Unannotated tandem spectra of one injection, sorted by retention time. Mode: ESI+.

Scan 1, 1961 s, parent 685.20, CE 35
| MZ | Abundance |
| --- | --- |
| 461.08 | 0.176 |
| 527.23 | 0.063 |
| 529.05 | 0.052 |
| 547.12 | 0.102 |
| 565.02 | 0.080 |
| 571.12 | 0.073 |
| 613.06 | 0.117 |
| 631.10 | 0.202 |
| 649.06 | 1.000 |
| 667.03 | 0.740 |

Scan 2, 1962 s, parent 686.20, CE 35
| MZ | Abundance |
| --- | --- |
| 461.15 | 0.101 |
| 462.11 | 0.130 |
| 566.17 | 0.079 |
| 572.17 | 0.088 |
| 614.15 | 0.121 |
| 632.06 | 0.206 |
| 649.09 | 0.233 |
| 650.13 | 1.000 |
| 667.31 | 0.395 |
| 668.05 | 0.704 |

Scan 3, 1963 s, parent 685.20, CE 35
| MZ | Abundance |
| --- | --- |
| 461.11 | 0.183 |
| 527.15 | 0.055 |
| 529.05 | 0.059 |
| 547.18 | 0.107 |
| 565.03 | 0.094 |
| 571.16 | 0.063 |
| 613.15 | 0.117 |
| 631.08 | 0.194 |
| 649.10 | 1.000 |
| 667.01 | 0.717 |

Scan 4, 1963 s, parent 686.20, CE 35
| MZ | Abundance |
| --- | --- |
| 461.10 | 0.159 |
| 547.02 | 0.096 |
| 564.99 | 0.115 |
| 613.11 | 0.091 |
| 631.07 | 0.172 |
| 632.14 | 0.140 |
| 649.07 | 1.000 |
| 650.20 | 0.579 |
| 667.05 | 0.985 |
| 668.08 | 0.445 |

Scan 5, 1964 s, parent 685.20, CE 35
| MZ | Abundance |
| --- | --- |
| 461.17 | 0.172 |
| 527.17 | 0.061 |
| 529.12 | 0.066 |
| 547.03 | 0.100 |
| 565.07 | 0.104 |
| 571.08 | 0.070 |
| 613.19 | 0.107 |
| 631.13 | 0.193 |
| 649.09 | 1.000 |
| 667.01 | 0.755 |

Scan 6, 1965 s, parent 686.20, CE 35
| MZ | Abundance |
| --- | --- |
| 461.16 | 0.051 |
| 462.15 | 0.168 |
| 548.15 | 0.054 |
| 566.04 | 0.082 |
| 572.11 | 0.057 |
| 614.04 | 0.136 |
| 632.17 | 0.181 |
| 650.12 | 1.000 |
| 667.51 | 0.196 |
| 668.13 | 0.570 |

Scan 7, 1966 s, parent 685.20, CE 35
| MZ | Abundance |
| --- | --- |
| 461.14 | 0.176 |
| 527.20 | 0.061 |
| 529.03 | 0.056 |
| 547.15 | 0.111 |
| 564.97 | 0.107 |
| 571.18 | 0.073 |
| 613.06 | 0.110 |
| 631.03 | 0.204 |
| 649.08 | 1.000 |
| 666.99 | 0.755 |

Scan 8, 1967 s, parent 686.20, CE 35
| MZ | Abundance |
| --- | --- |
| 461.08 | 0.050 |
| 462.12 | 0.163 |
| 528.21 | 0.082 |
| 548.01 | 0.082 |
| 566.19 | 0.083 |
| 572.13 | 0.060 |
| 614.20 | 0.150 |
| 632.11 | 0.184 |
| 650.13 | 1.000 |
| 667.97 | 0.818 |

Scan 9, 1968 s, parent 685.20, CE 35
| MZ | Abundance |
| --- | --- |
| 461.17 | 0.171 |
| 527.14 | 0.065 |
| 529.15 | 0.054 |
| 547.06 | 0.092 |
| 565.01 | 0.086 |
| 571.19 | 0.062 |
| 613.12 | 0.105 |
| 631.12 | 0.201 |
| 649.12 | 1.000 |
| 667.02 | 0.747 |

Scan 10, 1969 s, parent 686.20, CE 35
| MZ | Abundance |
| --- | --- |
| 462.13 | 0.121 |
| 528.14 | 0.064 |
| 530.19 | 0.066 |
| 548.15 | 0.083 |
| 566.12 | 0.116 |
| 572.16 | 0.059 |
| 613.99 | 0.124 |
| 632.02 | 0.218 |
| 650.09 | 1.000 |
| 668.03 | 0.848 |

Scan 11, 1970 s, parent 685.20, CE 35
| MZ | Abundance |
| --- | --- |
| 461.10 | 0.183 |
| 527.19 | 0.063 |
| 529.12 | 0.057 |
| 547.08 | 0.108 |
| 565.06 | 0.108 |
| 571.11 | 0.062 |
| 613.14 | 0.105 |
| 631.14 | 0.194 |
| 649.18 | 1.000 |
| 667.07 | 0.729 |

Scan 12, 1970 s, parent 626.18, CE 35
| MZ | Abundance |
| --- | --- |
| 317.07 | 0.843 |
| 318.11 | 1.000 |
| 395.27 | 0.040 |
| 413.21 | 0.141 |
| 414.31 | 0.037 |
| 462.14 | 0.044 |
| 478.94 | 0.094 |
| 480.08 | 0.268 |
| 607.27 | 0.233 |
| 608.30 | 0.152 |

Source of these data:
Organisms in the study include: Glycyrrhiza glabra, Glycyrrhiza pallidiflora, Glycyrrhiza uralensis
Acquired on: LTQ-FT (Thermo Fisher Scientific)
Sample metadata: isolate: KDRI2022_SE34_GG0001; tissue: leaf; organism: Glycyrrhiza glabra
Project: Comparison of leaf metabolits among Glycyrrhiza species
